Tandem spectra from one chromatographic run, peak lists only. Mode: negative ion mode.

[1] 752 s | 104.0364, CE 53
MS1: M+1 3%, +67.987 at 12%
{"peak_list": {"72.0092": 48, "72.0728": 19, "74.0250": 100, "78.9816": 22, "104.0366": 33}}

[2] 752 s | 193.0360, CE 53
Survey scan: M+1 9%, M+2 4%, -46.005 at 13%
{"peak_list": {"51.6519": 76, "55.2406": 64, "67.0826": 74, "73.7139": 83, "84.2295": 87, "117.3284": 97, "121.7274": 100, "134.9028": 73, "182.3404": 77}}

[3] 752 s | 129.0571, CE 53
{"peak_list": {"62.4519": 58, "64.7607": 70, "75.0071": 62, "85.0664": 100, "87.9325": 75, "119.5682": 65}}

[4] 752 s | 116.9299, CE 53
{"peak_list": {"55.5609": 56, "66.5705": 49, "66.8042": 59, "73.0296": 98, "90.5433": 65, "96.1881": 60, "99.9269": 100}}

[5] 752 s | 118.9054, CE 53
{"peak_list": {"62.5653": 99, "64.3821": 95, "66.7291": 100, "69.5294": 89}}

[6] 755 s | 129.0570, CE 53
{"peak_list": {"57.4465": 81, "57.4957": 92, "59.3615": 71, "99.9831": 80, "102.0542": 84, "108.8812": 91, "121.2695": 100}}

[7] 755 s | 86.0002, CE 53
{"peak_list": {"54.9754": 23, "61.4010": 24, "86.0002": 100}}

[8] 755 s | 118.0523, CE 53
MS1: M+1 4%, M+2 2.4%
{"peak_list": {"61.9588": 42, "71.0520": 41, "72.0093": 70, "74.0250": 100, "91.9729": 57, "112.1426": 40}}

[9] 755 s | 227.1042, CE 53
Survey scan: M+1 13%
{"peak_list": {"53.9287": 63, "125.1044": 81, "137.0747": 83, "155.0834": 100}}

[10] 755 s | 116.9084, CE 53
{"peak_list": {"52.2041": 47, "54.2073": 38, "66.5273": 43, "67.7338": 39, "73.0298": 42, "77.7278": 45, "93.7572": 42, "99.9269": 100, "108.2068": 42}}

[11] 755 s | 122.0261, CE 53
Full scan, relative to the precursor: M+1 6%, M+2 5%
{"peak_list": {"55.8977": 43, "66.0350": 39, "91.9732": 53, "94.0305": 100, "122.0257": 67}}

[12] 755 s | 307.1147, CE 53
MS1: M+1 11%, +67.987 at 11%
{"peak_list": {"55.0052": 75, "91.9766": 87, "95.9128": 82, "145.0633": 95, "169.0600": 91, "202.0805": 100, "230.8736": 95, "254.2310": 95}}

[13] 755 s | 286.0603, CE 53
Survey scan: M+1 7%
{"peak_list": {"79.9577": 100, "80.9663": 19, "91.9753": 37, "124.0084": 99}}

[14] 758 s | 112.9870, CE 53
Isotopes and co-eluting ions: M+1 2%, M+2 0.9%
{"peak_list": {"55.3388": 14, "62.5950": 15, "67.7104": 17, "68.8911": 15, "68.9957": 100, "73.8242": 17, "85.0299": 41, "94.5136": 16}}

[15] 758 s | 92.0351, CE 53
{"peak_list": {"52.7396": 9, "71.7362": 10, "73.9259": 11, "86.0233": 11, "92.0352": 100}}

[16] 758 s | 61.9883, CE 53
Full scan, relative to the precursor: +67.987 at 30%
{"peak_list": {"61.9883": 100}}

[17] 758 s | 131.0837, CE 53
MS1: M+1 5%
{"peak_list": {"55.9903": 16, "62.9380": 18, "80.0625": 18, "131.0839": 100}}

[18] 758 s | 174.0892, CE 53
{"peak_list": {"61.9883": 100, "99.9278": 3, "116.9126": 3, "123.0030": 3, "129.8327": 3, "131.0838": 99}}

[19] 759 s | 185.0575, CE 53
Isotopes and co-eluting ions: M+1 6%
{"peak_list": {"82.0303": 81, "99.0384": 47, "135.1233": 61, "141.0681": 100, "185.0580": 71}}

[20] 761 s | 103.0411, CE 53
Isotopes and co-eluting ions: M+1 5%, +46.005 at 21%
{"peak_list": {"57.0344": 31, "59.0137": 92, "61.0677": 28, "67.8859": 23, "73.0297": 44, "103.0415": 100}}

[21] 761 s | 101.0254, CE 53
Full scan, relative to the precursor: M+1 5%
{"peak_list": {"53.7840": 36, "59.0137": 92, "59.1577": 41, "72.2286": 51, "73.0295": 100, "91.9750": 67, "98.3806": 48}}

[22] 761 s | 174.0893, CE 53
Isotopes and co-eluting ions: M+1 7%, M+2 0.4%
{"peak_list": {"74.0247": 7, "81.8675": 7, "131.0839": 24, "132.0876": 100}}

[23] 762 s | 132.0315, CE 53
{"peak_list": {"73.9457": 17, "88.0411": 100, "115.0040": 22, "132.0318": 28}}

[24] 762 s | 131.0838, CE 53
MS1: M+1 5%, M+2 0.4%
{"peak_list": {"65.8966": 21, "68.9541": 19, "71.0141": 21, "88.0409": 100}}

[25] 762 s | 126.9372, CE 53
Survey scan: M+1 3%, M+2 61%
{"peak_list": {"50.8095": 39, "65.0771": 51, "82.9467": 100, "88.4972": 50, "90.2102": 51, "112.5899": 68}}

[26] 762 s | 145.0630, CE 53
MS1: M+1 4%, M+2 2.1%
{"peak_list": {"53.7794": 87, "56.2956": 77, "56.9573": 88, "57.2772": 71, "58.9570": 75, "62.3435": 77, "62.7144": 82, "64.6371": 82, "76.7565": 89, "81.8513": 96, "85.4296": 89, "93.3389": 95, "94.3447": 100, "94.9905": 91}}

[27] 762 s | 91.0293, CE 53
{"peak_list": {"50.1856": 26, "56.4558": 27, "60.8812": 32, "91.0295": 100}}

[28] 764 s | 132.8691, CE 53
{"peak_list": {"71.0139": 37, "76.9382": 27, "88.9211": 38, "106.0820": 27, "115.0054": 32, "130.0379": 36, "132.8693": 100}}

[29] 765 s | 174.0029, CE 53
{"peak_list": {"131.0839": 100}}

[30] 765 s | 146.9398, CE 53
{"peak_list": {"50.6483": 69, "51.8693": 62, "52.4768": 75, "85.6705": 84, "91.9752": 100, "96.1252": 82, "116.6891": 79}}

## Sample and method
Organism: Rattus norvegicus
Acquired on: Thermo Q Exactive Orbitrap
Preparation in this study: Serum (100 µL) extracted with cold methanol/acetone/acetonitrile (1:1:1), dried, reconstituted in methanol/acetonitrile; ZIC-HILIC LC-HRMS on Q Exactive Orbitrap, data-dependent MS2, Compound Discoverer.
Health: chronic social isolation (depression model)
Treatment: vehicle (saline)
Material: serum
Time: 3 weeks treatment
Run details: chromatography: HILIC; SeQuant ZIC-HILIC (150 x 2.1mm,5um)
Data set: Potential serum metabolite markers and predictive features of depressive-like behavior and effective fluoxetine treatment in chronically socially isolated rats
